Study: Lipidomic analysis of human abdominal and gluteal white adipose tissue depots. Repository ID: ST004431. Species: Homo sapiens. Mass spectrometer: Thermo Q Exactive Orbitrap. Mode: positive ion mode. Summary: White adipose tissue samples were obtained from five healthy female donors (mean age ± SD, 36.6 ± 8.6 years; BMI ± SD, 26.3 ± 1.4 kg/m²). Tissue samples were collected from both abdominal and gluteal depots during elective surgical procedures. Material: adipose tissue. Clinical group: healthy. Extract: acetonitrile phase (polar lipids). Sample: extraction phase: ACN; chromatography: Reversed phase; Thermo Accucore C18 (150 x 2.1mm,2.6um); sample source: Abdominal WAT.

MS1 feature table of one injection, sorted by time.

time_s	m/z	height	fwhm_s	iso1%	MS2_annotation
69	482.3236	1.1e7	10	29
69	446.2547	4.8e6	8	24	C25H36NO6+
69	486.2666	3.5e6	10	35
69	567.3655	2.5e6	13	-
69	728.5169	8.2e5	19	51
72	312.1600	1.1e7	11	22
72	684.4911	9.4e5	184	39
72	269.2116	8.1e5	24	-
72	316.2852	6.6e5	16	-
75	640.4647	1.2e6	72	-
75	254.2485	9.0e5	13	-	C16H32NO+
75	321.2431	5.9e5	16	-
75	334.2957	5.9e5	16	-
77	290.2695	8.7e7	16	17	C16H36NO3+
77	425.3172	7.1e7	11	29	C27H41N2O2+
77	272.2592	9.7e6	16	18	C16H34NO2+
77	552.4122	1.4e6	211	-
77	596.4386	1.3e6	235	31
77	387.1941	1.1e6	8	-
77	288.2540	1.0e6	13	18
77	316.2657	7.3e5	13	21
77	343.2961	5.1e5	18	-	C19H39N2O3+
80	508.3861	1.1e6	248	35	C26H54NO8+
80	464.3596	8.5e5	301	-
83	385.3182	1.4e6	11	18
83	288.2905	8.1e5	16	21	C17H38NO2+
83	420.3331	6.1e5	227	21
83	327.0789	5.2e5	11	-
85	304.3006	1.1e6	13	25	C21H38N [M]+
85	320.2075	1.0e6	8	-
91	294.2072	1.4e7	8	19	C17H28NO3+
91	322.2384	1.1e7	8	20
91	277.1806	1.7e6	11	-	C17H25O3+
91	365.1368	1.4e6	8	21
91	315.1365	6.2e5	14	-
93	388.2128	1.3e6	11	-
93	343.1549	6.9e5	11	-	C20H23O5+
99	346.3323	3.3e6	13	22	C20H44NO3+
99	267.1962	7.3e5	13	22	C16H27O3+
101	302.3057	5.5e7	11	20
101	288.2541	3.4e6	11	17	Lauryl diethanolamide, C16H33NO3 [M+H]+
101	358.2021	2.3e6	11	25	C21H28NO4+
101	335.1261	1.8e6	11	17
101	313.1440	1.7e6	11	21
101	346.3134	1.2e6	11	22
101	351.1001	1.0e6	11	-
101	310.2360	7.8e5	8	-
101	256.3005	6.6e5	11	15
104	672.3875	1.3e6	8	-
104	677.3427	7.7e5	8	-
109	258.2798	6.0e6	11	17
109	608.3921	7.3e5	11	-
109	613.3476	5.5e5	8	-
112	279.1597	8.3e6	8	18	C16H23O4+
112	324.2175	3.6e6	8	19	C18H30NO4+
112	267.1726	3.4e6	11	-	C12H28O4P+
112	468.3908	7.5e5	13	26
112	512.4172	5.6e5	13	28	C26H58NO8+
112	314.3424	5.4e5	11	-
112	532.3858	5.2e5	8	-
115	301.1416	1.4e7	8	17
115	318.3009	6.6e6	11	19
115	317.1156	1.8e6	8	17
115	300.2905	1.3e6	13	19
117	399.2517	1.5e6	11	-
117	520.3637	5.2e5	8	78
120	727.5021	8.9e5	8	77
120	749.5150	6.3e5	11	82
123	705.4888	1.4e6	8	75
125	683.4757	1.6e6	11	73
128	639.4492	2.1e6	8	67
128	661.4625	1.7e6	11	70
128	273.2544	8.6e5	8	-	C15H33N2O2+
128	332.3319	5.2e5	11	26	C23H42N [M]+
131	617.4361	2.2e6	8	71
131	288.2540	8.7e5	13	-	C16H34NO3+
133	595.4230	2.2e6	11	64
133	678.4806	9.4e5	11	38
133	778.4504	5.9e5	11	43
136	573.4100	1.9e6	11	63
136	634.4543	1.6e6	13	38	Nonoxynol-9, C33H60O10 [M+NH4]+
139	551.3970	1.7e6	11	57
141	590.4281	2.1e6	13	36
141	529.3839	1.4e6	11	59
141	544.3416	1.3e6	13	31	LPC 20:4, C28H50NO7P [M+H]+
141	425.2159	9.1e5	11	-
141	403.2339	7.0e5	11	-
141	448.2920	5.7e5	11	-
144	258.2435	3.1e6	11	16	C15H32NO2+
144	546.4018	2.5e6	11	31	C29H56NO8+
144	507.3707	9.7e5	11	63
147	502.3754	2.8e6	13	29
147	485.3577	8.4e5	11	54
149	520.3415	3.5e6	13	28	LPC 18:2, C26H50NO7P [M+H]+
149	502.2946	1.1e6	11	26
149	368.2806	1.0e6	11	24
149	463.3442	6.3e5	11	48
152	458.3490	2.6e6	11	27
152	688.5227	7.4e5	13	38
155	398.2338	5.1e6	11	25
155	414.3226	1.8e6	13	24
155	644.4963	1.0e6	11	38
157	330.3374	9.6e6	13	21	C20H44NO2+
157	600.4699	1.4e6	13	36
157	478.2944	9.5e5	11	28	LPE 18:2, C23H44NO7P [M+H]+
160	370.2962	1.1e6	11	26	C21H40NO4+
160	396.3120	1.0e6	11	25
160	343.2041	9.7e5	8	-	C18H32O4P+
160	410.2912	8.4e5	11	26
160	732.5489	6.2e5	11	40
160	730.4659	5.7e5	11	45
163	398.3276	2.1e6	11	22
163	556.4436	1.7e6	13	28
168	356.3531	2.0e6	11	23
168	644.4961	1.2e6	11	36
168	342.3738	6.7e5	11	-
171	746.4605	6.3e6	11	44
171	751.4160	3.2e6	8	46
171	468.3908	2.5e6	13	25
171	774.4916	1.6e6	11	47
171	767.3882	1.1e6	11	43
171	286.3111	1.1e6	11	-
171	448.4161	1.1e6	11	34	C29H54NO2+
173	600.4697	1.4e6	11	-	Polidocanol, C30H62O10 [M+NH4]+
176	424.3642	4.1e6	11	25
176	556.4433	2.1e6	11	31
179	730.4655	1.5e7	11	46	C40H64N3O9+
179	735.4205	8.0e6	11	45
179	758.4963	4.4e6	11	46
179	751.3932	4.4e6	8	46
179	402.3588	1.4e6	11	24
179	746.5641	6.5e5	16	42
181	512.4171	2.3e6	11	28	C26H58NO8+
181	702.5380	9.5e5	16	41	C35H76NO12+
181	380.3379	8.5e5	16	-
181	346.3323	5.2e5	11	-
187	468.3907	2.3e6	11	-
187	658.5116	1.5e6	16	37
187	350.3271	6.3e5	35	19	C19H44NO4+
187	675.4777	5.8e5	8	76
189	530.3489	2.3e7	11	34
189	502.3176	1.8e7	11	33	C29H44NO6+
189	485.2910	1.1e7	11	30	C29H41O6+
189	507.2729	3.3e6	8	32
189	556.3453	3.2e6	8	33
189	523.2471	2.5e6	8	30
189	614.4850	1.9e6	16	36
189	528.3141	1.3e6	8	-
189	516.3334	1.3e6	8	-	C30H46NO6+
189	653.4644	6.1e5	8	73
189	337.2015	6.1e5	8	-
192	631.4515	6.2e5	8	79
195	496.3411	1.1e7	13	26	LPC 16:0, C24H50NO7P [M+H]+
195	570.4588	2.4e6	16	34	C29H64NO9+
195	363.3111	6.7e5	11	-
195	609.4383	6.3e5	8	-
197	383.2049	5.5e6	125	21
197	336.3266	2.0e6	11	24	C22H41NO [M+H]+
197	376.3191	1.7e6	11	-
197	380.3379	1.3e6	11	23
197	399.3954	1.0e6	11	-
197	399.1790	7.3e5	264	-
200	529.4005	3.2e7	13	28	C32H53N2O4+
200	526.4326	3.1e6	16	29
200	528.3946	2.1e6	13	-
200	551.3825	1.2e6	11	27
202	522.3566	3.1e6	11	28	LPC 18:1, C26H52NO7P [M+H]+
202	374.3035	2.0e6	16	-
202	319.2848	9.5e5	13	-
202	397.3795	9.0e5	11	-
202	336.3113	8.7e5	13	-
205	712.4544	2.5e7	8	45
205	717.4100	5.5e6	11	43
205	352.3212	5.0e6	11	23	C22H42NO2+
205	482.4059	4.5e6	16	28
205	740.4833	3.8e6	8	45
205	259.1693	3.3e6	8	-
205	733.3828	1.5e6	11	47
208	714.4698	1.4e9	11	45
208	719.4241	1.6e8	11	46
208	742.5000	1.3e8	11	48
208	735.3981	5.9e7	13	43
208	473.1925	2.0e7	11	-
208	307.1291	1.8e7	11	-
208	728.4841	1.1e7	11	57
208	529.2552	8.1e6	11	-
208	585.3178	6.8e6	11	38
208	361.2228	4.6e6	363	21	Tributyl citrate, C18H32O7 [M+H]+
208	487.3530	1.9e6	13	25
208	756.5212	1.4e6	8	43
208	378.2496	1.2e6	266	32
208	755.4951	9.8e5	8	-
208	284.3319	7.4e5	200	21
208	275.2585	5.7e5	13	-
210	438.3796	7.7e6	16	23
210	480.3093	7.5e5	11	-	LPE 18:1, C23H46NO7P [M+H]+
213	406.2810	2.8e6	392	27	C20H40NO7+
216	730.4631	1.3e6	16	51
216	654.3336	1.2e6	38	39
216	377.3269	5.5e5	24	21
